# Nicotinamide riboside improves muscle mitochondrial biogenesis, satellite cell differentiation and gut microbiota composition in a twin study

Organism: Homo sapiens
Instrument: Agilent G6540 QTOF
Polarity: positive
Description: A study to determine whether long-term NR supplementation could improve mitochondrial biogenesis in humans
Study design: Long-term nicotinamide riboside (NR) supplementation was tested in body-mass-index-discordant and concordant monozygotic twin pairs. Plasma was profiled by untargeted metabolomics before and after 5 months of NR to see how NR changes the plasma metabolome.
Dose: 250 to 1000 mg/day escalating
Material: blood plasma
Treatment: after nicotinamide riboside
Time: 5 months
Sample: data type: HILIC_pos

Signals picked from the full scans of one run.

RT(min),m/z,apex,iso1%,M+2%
0.75,1522.095,1.5e3,88,-
0.75,1549.117,1.1e3,-,-
0.75,924.016,7.1e2,-,-
0.75,844.523,6.8e2,-,-
0.75,817.609,5.6e2,-,-
0.75,846.642,4.2e2,-,-
0.75,818.510,4.0e2,-,-
0.76,300.290,2.2e3,-,-
0.76,123.117,2.0e3,-,-
0.76,496.421,1.9e3,-,-
0.76,212.145,1.9e3,-,-
0.76,1498.087,9.8e2,69,-
0.76,193.142,7.7e2,-,-
0.76,262.254,6.0e2,-,-
0.77,820.523,1.4e3,-,-
0.77,170.155,6.7e2,-,-
0.77,125.090,5.4e2,-,-
0.78,341.255,1.2e3,-,-
0.78,312.157,1.2e3,-,-
0.78,286.142,1.0e3,-,-
0.78,702.535,9.8e2,-,-
0.78,425.362,9.8e2,-,-
0.78,331.269,9.4e2,-,-
0.78,409.370,9.0e2,-,-
0.78,848.551,5.5e2,-,-
0.79,244.192,1.9e3,-,-
0.79,532.439,1.5e3,-,-
0.79,336.322,1.3e3,-,-
0.79,441.790,1.3e3,-,-
0.79,311.314,1.2e3,-,-
0.79,272.259,1.2e3,-,-
0.79,717.528,8.6e2,-,-
0.79,298.096,8.5e2,-,-
0.79,824.559,8.0e2,-,-
0.79,381.341,7.6e2,-,-
0.79,391.281,5.9e2,-,-
0.79,846.536,5.2e2,-,-
0.79,230.176,4.8e2,-,-
0.79,74.096,4.7e2,-,-
0.80,515.413,1.8e3,-,-
